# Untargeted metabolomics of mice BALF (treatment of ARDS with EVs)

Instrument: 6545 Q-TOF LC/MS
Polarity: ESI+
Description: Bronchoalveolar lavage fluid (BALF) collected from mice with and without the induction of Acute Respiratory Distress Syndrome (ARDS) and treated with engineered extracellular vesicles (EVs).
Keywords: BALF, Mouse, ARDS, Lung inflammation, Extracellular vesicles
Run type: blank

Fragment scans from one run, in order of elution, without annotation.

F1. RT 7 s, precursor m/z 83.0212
58.9700:100 78.9829:14 59.0052:6

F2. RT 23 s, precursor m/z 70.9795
70.9802:100 53.0359:67 56.9660:20 56.9942:2

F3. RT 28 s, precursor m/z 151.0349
100.9328:100 86.9550:82 56.9435:58 88.9680:57 103.0130:53 116.9295:33 68.9828:28 73.0011:23 122.9474:22 104.9912:20

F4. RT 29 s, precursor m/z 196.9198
178.9090:100 196.9202:68 164.9702:25 178.9810:20 179.0318:15 164.9852:13 165.0102:11 132.9031:10 160.9759:8 168.9540:6

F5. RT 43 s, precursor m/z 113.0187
84.9601:100 95.0073:69 113.0184:46 95.0484:8 97.9915:4 57.0717:4 76.9968:3 56.9410:3

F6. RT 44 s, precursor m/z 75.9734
75.9717:100 68.9492:70

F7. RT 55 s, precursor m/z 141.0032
95.0082:100 92.9934:26 122.9510:23 104.9927:18 123.0008:12 122.9176:12 75.0032:11 76.9967:10 108.9870:9 97.0811:9

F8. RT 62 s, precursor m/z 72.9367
72.9366:100 59.4693:17 54.9476:14 55.9347:11 58.9693:11 55.0538:9 56.9393:7 54.9868:1

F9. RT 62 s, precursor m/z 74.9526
56.9403:100 72.9360:13 72.8787:6

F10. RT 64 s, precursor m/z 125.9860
84.9587:100 69.9821:28 90.0206:16 96.0803:14 116.9318:10 89.9816:8 74.9981:6 89.9406:6 76.0020:4 84.9945:3

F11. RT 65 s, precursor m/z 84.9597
84.9588:100 56.9648:23 56.9425:16

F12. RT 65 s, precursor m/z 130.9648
84.9587:100 130.9649:38 98.9367:10 102.9927:3 86.9720:3 70.9313:2 54.9456:2

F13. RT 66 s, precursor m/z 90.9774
68.9809:100 62.9817:72 64.3340:5

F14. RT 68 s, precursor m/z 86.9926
68.9828:100 86.9930:89 56.9420:7 58.9687:6

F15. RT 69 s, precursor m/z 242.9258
178.9322:100 138.9632:99 178.9065:96 186.9743:82 225.0963:80 138.9437:62 206.9401:59 224.9151:55 212.1291:40 179.8021:17

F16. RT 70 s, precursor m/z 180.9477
84.9594:100 134.9420:43 104.9597:21 150.9651:19 116.9763:16 162.9321:12 109.0280:12 81.0333:11 163.0011:10 134.8948:10

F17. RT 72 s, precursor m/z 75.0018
75.0013:100 63.0016:17 56.9645:12 56.9430:10 57.0327:3

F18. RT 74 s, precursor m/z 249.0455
129.0029:100 143.0192:58 155.0193:23 189.0257:16 82.9965:14 249.0424:12 212.9428:10 159.0143:9 141.0032:9 84.9568:9

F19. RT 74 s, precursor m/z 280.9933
174.9689:100 114.9480:62 186.9683:51 216.9783:36 202.9639:29 230.9560:28 198.9300:24 146.0192:22 198.9665:21 234.9915:17

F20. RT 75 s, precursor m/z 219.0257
98.9737:100 128.9850:66 86.9456:33 119.9811:30 134.9849:28 187.0562:27 140.9873:22 112.9913:22 168.9052:20 56.9604:20

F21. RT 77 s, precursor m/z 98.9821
98.9834:100 80.9734:95 68.9646:26 56.9655:23 60.9867:15 70.9779:10 62.9805:9 57.0671:7 78.9821:4 53.0390:4

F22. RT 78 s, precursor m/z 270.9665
180.9338:100 85.0285:75 97.0271:75 127.0380:50 150.9213:48 134.9264:46 234.9286:38 175.0563:37 126.9475:37 252.9063:36

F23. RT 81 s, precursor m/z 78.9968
78.9967:100 60.9861:30 76.9996:8 59.0049:1

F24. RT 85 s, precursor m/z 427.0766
261.0288:100 321.0502:17 170.9956:16 273.0293:14 243.0185:13 265.0236:12 201.0067:11 182.9956:7 427.0713:7 158.9991:7

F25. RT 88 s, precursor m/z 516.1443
174.0298:100 130.0378:88 409.9116:20 336.1297:18 373.0163:17 465.9447:16 408.0342:15 235.9447:12 432.9119:12 289.9883:9

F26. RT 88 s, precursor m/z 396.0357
396.0347:100 275.9912:79 306.0051:38 354.9804:16 373.9580:16 387.0588:9 233.9815:9 378.8382:8 350.9798:6 337.0095:6

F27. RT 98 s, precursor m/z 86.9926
86.9931:100 68.9822:86 77.9413:12 84.9561:3 69.0110:2

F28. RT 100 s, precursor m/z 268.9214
250.9652:100 243.9137:37 232.9504:33 251.0139:23 250.9128:22 245.8867:15 250.8847:11 232.9224:8 232.8269:5 243.9571:3

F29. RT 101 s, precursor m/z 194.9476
84.9587:100 150.9613:14 130.9831:14 170.9222:14 140.9580:14 130.9643:14 150.9431:11 158.9533:10 167.9012:10 162.9168:9

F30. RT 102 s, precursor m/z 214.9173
214.9189:100 196.9078:19 182.9413:19 196.9897:11 170.9213:11 178.9254:3 186.9598:3 196.9488:2 151.9989:2 197.0175:1

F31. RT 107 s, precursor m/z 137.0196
118.9431:100 137.0195:61 119.0191:30 101.0075:20 118.9856:19 100.9295:18 80.9435:15 80.9954:8 120.9763:8 116.9881:8

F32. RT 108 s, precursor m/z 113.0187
95.0079:100 113.0187:93 84.9597:66 68.9816:8 96.9484:5 85.0039:5

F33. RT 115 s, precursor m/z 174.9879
174.9912:100 156.9739:20 146.9594:11 128.9850:7 84.9599:4 151.9574:3 92.9485:3 120.9540:2 100.9885:2 98.9467:2

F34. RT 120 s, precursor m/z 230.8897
182.9351:100 84.9605:83 212.9459:71 180.9725:70 166.9572:68 150.9665:64 156.8873:63 194.9368:63 216.9372:35 138.9389:35

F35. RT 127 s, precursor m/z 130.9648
84.9596:100 130.9647:37 86.9708:14 74.9377:10 102.9957:7 102.9706:4

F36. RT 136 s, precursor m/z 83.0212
54.9481:100 58.9590:77 56.9654:62

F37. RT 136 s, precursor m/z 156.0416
80.9651:100 128.9583:95 125.1061:78 119.9499:62 68.9818:55 95.9575:53 107.9982:49 96.9691:37 120.0060:33 105.9919:22

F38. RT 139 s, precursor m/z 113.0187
84.9586:100 95.0080:75 113.0184:67 56.9421:8 68.9830:6 56.9733:6 92.9921:4 78.9849:4

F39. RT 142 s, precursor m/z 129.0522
56.9415:100 97.0033:29 100.9318:25 72.9376:18 79.0135:17 108.0646:14 111.0287:12 84.9586:11 129.0511:10 55.9324:8

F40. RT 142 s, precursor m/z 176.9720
130.9648:100 84.9594:41 158.9702:24 176.9717:16 144.9799:10 98.9773:6 144.9421:6 156.9490:5 159.0209:4 144.9528:4

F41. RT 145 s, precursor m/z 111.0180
93.0124:100 111.0219:32 82.9348:3 75.0027:2 90.9961:2

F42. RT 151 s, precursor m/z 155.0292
123.0027:100 155.0287:43 136.9822:11 136.9320:11 124.9649:7 137.0227:6 110.9913:5 145.9327:5 86.9543:5 140.9229:5

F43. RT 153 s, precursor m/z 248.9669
198.9315:100 230.9642:32 182.9361:22 156.8902:21 84.9611:20 143.0130:13 199.9281:12 202.9300:11 212.9503:10 216.9378:10

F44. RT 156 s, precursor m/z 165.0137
132.9581:100 147.0107:12 165.0155:9 88.9678:9 146.9365:8 146.9603:6 134.9675:4 128.9465:3 132.9020:3 148.9407:3

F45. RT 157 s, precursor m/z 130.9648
84.9596:100 130.9652:69 102.9951:19 86.9723:11 86.9536:4 101.9362:3

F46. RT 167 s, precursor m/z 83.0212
59.4687:100 60.9567:24 51.5407:20

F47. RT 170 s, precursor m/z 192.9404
192.9401:100 146.9772:35 146.9382:33 174.9941:26 175.0261:24 161.9307:15 183.9688:11 161.0229:11 127.9440:10 101.0089:10

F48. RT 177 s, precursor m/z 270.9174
270.9170:100 252.9451:29 238.8301:25 252.9100:18 223.9934:7 224.9570:7 128.9373:5 238.8735:3 200.0508:1 264.7106:1

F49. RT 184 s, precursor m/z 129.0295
56.9414:100 97.0040:65 84.9592:23 100.9300:20 85.0247:16 92.9492:15 109.0238:9 88.9793:9 81.9629:8 56.9623:7

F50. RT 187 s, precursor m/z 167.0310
84.9598:100 119.0096:26 116.9939:21 136.9837:15 104.9474:12 88.9515:10 149.0210:8 104.9677:8 102.9336:7 135.0060:7

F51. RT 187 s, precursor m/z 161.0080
99.0114:100 143.0004:62 68.9822:52 84.9590:27 86.9927:23 109.0224:19 60.9850:16 72.9857:13 55.0526:12 103.0054:12

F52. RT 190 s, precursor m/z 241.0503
191.0121:100 84.9564:24 208.8988:16 138.0929:15 192.9914:14 222.9655:14 147.9234:12 198.8900:11 179.0077:11 204.9642:9

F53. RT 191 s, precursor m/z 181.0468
84.9588:100 119.0106:39 149.0188:28 121.0094:26 116.9864:22 133.0260:19 134.9416:18 93.0139:15 133.0494:14 122.9674:13

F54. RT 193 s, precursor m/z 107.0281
107.0281:100 89.0419:81 77.0162:21 75.0271:16 88.9510:13 78.9991:12 59.0088:7 88.9880:6 75.0007:4 101.9610:4

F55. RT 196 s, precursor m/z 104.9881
86.9922:100 68.9819:20 86.9568:9 72.9932:3 76.9960:3

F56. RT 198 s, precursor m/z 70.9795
71.0492:100 70.9797:12 71.1852:1 71.0931:1

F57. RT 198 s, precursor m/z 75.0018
75.0019:100 75.0246:45 75.0434:33 74.9838:21 74.9491:16 74.9289:10 75.0906:1

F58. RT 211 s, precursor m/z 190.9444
84.9608:100 154.9773:55 128.9418:50 148.1107:49 126.9809:43 114.9823:41 161.9519:37 136.9290:31 172.9387:31 160.0941:31

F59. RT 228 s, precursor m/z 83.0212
55.0014:100 59.9692:89 83.0218:55 58.9592:10 60.0102:2

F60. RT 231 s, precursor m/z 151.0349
103.0144:100 133.0213:61 101.0067:53 86.9568:53 68.9808:40 133.0406:39 84.9599:39 100.9299:36 140.9556:25 88.9971:25

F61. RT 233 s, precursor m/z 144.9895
144.9909:100 84.9600:28 122.9701:11 98.9871:10 88.9314:10 99.0397:6 114.9156:6 127.0359:6 81.0322:5 108.9523:5

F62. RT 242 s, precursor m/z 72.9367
72.9384:100 60.9725:61 55.0553:50 60.9856:41 56.9647:17 50.6414:11

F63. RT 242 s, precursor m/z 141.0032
76.9975:100 122.9475:70 95.0079:56 96.9248:46 108.9236:38 83.0198:37 109.0234:35 79.0149:34 78.9831:30 94.9590:29

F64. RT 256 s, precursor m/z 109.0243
109.0250:100 92.9831:35 79.0122:30 99.9571:16 80.9929:15 81.9471:7 101.0088:5 60.9872:3 93.0269:1

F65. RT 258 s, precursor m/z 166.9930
116.9858:100 134.9581:61 149.0076:58 130.9642:57 84.9593:42 148.9743:31 136.9834:21 135.0277:18 116.9567:12 134.9971:12

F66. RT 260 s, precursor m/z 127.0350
127.0348:100 109.0254:32 95.0076:12 76.9993:10 98.9355:8 107.0307:5 110.0054:3 101.9577:2 71.9283:2 69.0326:1

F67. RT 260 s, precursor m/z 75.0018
75.0018:100 56.9641:29 65.9779:11

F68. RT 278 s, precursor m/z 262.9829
212.9453:100 217.8913:67 84.9599:59 181.9592:56 198.9355:51 156.8881:47 230.0673:45 144.9919:43 226.9053:43 259.9417:36

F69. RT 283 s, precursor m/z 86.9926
68.9820:100 77.9658:24 84.9599:15 54.9459:14 70.9792:11 56.9624:6 60.9730:5

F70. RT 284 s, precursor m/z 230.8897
198.9850:100 230.8890:82 213.0014:67 212.9482:31 180.9737:26 194.9314:22 202.9753:12 198.9289:7 118.8970:6 168.9821:5

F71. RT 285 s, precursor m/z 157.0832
157.0834:100 84.9611:97 129.9500:42 128.9807:34 134.9042:29 122.9365:29 56.9626:24 110.9734:19 88.9482:13 92.9513:8

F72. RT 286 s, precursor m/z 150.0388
117.9892:100 150.0377:67 116.9868:54 119.9865:44 117.9735:29 84.9601:21 118.0093:20 87.9594:17 119.9460:14 102.9480:14

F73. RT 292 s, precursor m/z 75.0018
75.0023:100 75.1000:42 74.9451:28 75.0443:26 74.9726:14 75.0695:11

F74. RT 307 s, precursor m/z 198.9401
84.9594:100 138.9682:23 88.9521:20 150.9643:15 134.9076:11 148.9489:11 167.0461:10 180.9000:9 180.9206:8 121.0871:7

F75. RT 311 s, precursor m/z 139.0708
139.0727:100 120.9804:57 107.0274:43 88.9526:40 102.9711:39 115.9681:36 121.0426:30 121.0078:23 84.9579:18 77.0176:16

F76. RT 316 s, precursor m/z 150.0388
116.9847:100 150.0388:93 117.9890:76 119.9865:47 132.0258:38 84.9598:36 117.9705:36 133.0257:23 118.0109:22 102.9492:17

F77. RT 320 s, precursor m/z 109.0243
109.0252:100 79.0135:32 99.9438:14 60.9836:12 88.9657:8 80.9443:7 92.9801:6 85.9309:6 79.9860:5 95.0058:5

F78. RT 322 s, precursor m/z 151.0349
103.0148:100 133.0230:72 88.9979:54 101.0077:45 86.9544:39 84.9599:17 73.0039:15 119.0069:15 134.9200:9 117.9136:8

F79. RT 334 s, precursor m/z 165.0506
88.9680:100 100.9318:98 56.9422:53 86.9523:38 68.9821:22 101.0089:20 133.0247:15 117.0301:12 74.9532:8 73.0049:6

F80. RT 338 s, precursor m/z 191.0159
172.9332:100 84.9576:60 128.9418:34 172.9715:33 160.8911:31 88.9688:28 124.9614:27 170.9336:27 100.9901:26 133.0264:26

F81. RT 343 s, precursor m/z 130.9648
84.9593:100 130.9650:52 97.9589:12 86.9738:7 56.9423:5

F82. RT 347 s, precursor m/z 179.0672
179.0678:100 161.0208:65 147.0108:47 132.9580:32 160.9879:22 128.9635:17 133.0351:16 160.9501:15 146.9922:15 132.9994:15

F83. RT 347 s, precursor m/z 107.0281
75.0029:100 59.0078:60 70.9780:21 77.0157:15 74.9627:11 88.9552:8 91.0547:5 59.0537:3

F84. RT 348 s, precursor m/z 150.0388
117.9894:100 116.9848:52 117.9703:35 150.0353:29 132.0269:25 119.9873:24 102.9475:23 85.9627:19 133.0502:19 84.9590:18

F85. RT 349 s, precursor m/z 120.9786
102.9702:100 84.9592:100 88.9529:54 103.0060:49 93.0128:23 120.9768:17 72.9840:6 61.0396:5 103.0402:4 111.9828:4

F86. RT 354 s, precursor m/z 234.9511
216.9381:100 84.9605:74 188.9446:48 124.0754:46 170.9362:33 159.0108:29 216.8902:25 143.0829:24 225.0990:20 216.9698:20

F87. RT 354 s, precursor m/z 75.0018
75.0023:100 72.9540:6 60.9865:3 72.9767:1

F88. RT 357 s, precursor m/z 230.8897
230.8900:100 198.9403:63 198.9869:35 180.9717:28 212.9249:22 180.9514:21 213.0738:21 213.0001:20 194.9661:20 194.9315:12

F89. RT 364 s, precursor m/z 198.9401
84.9594:100 166.9565:49 88.9523:31 180.9771:20 150.9606:19 138.9619:14 155.9146:12 134.9387:11 152.9901:11 152.9043:11

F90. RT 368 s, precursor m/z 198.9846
198.9851:100 180.9463:38 180.9729:30 167.0485:22 181.0449:18 166.9832:18 166.9437:13 163.1125:11 181.0260:10 180.9937:9

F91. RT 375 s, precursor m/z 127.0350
127.0348:100 109.0260:35 95.0088:23 70.9788:8 62.9906:6 89.9894:4 107.0294:2 109.0658:1

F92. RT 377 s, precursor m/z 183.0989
133.0262:100 103.0146:55 80.9931:26 137.9234:24 102.9474:24 163.9461:21 136.9313:21 119.0066:20 117.0293:16 84.9584:16

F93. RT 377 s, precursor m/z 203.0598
152.9798:100 166.9962:36 122.9686:21 170.9910:17 138.9633:14 84.9606:11 136.9852:9 185.0042:6 128.9854:6 104.9590:5

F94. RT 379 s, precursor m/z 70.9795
71.0488:100 70.9807:11 71.1037:1

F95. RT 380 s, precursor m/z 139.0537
139.0552:100 107.0289:88 120.9795:43 102.9697:42 121.0445:41 121.0031:29 84.9601:17 122.9768:14 133.9185:12 88.9513:11

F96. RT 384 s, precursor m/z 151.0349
103.0145:100 101.0062:50 133.0239:38 56.9406:38 84.9597:35 88.9987:30 103.9480:22 119.0113:20 86.9590:19 121.0106:18

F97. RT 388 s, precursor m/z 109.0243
109.0245:100 84.9593:38 79.0136:28 105.0026:18 100.0061:10 93.0086:6 70.9792:5 68.0565:4 105.0583:1

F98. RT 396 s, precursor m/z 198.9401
84.9592:100 88.9522:36 150.9630:32 166.9589:29 122.9682:27 162.9384:25 120.9540:21 138.9640:19 152.9664:17 152.9515:12

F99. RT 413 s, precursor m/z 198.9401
84.9601:100 150.9650:42 148.9596:29 88.9530:16 122.9223:14 138.9143:13 136.9837:10 72.0423:9 128.9635:9 163.0122:7

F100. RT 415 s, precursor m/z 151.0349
133.0225:100 86.9620:62 103.0119:61 119.0100:50 118.9194:48 116.9277:43 105.0693:29 89.0009:24 134.9425:24 122.9476:19
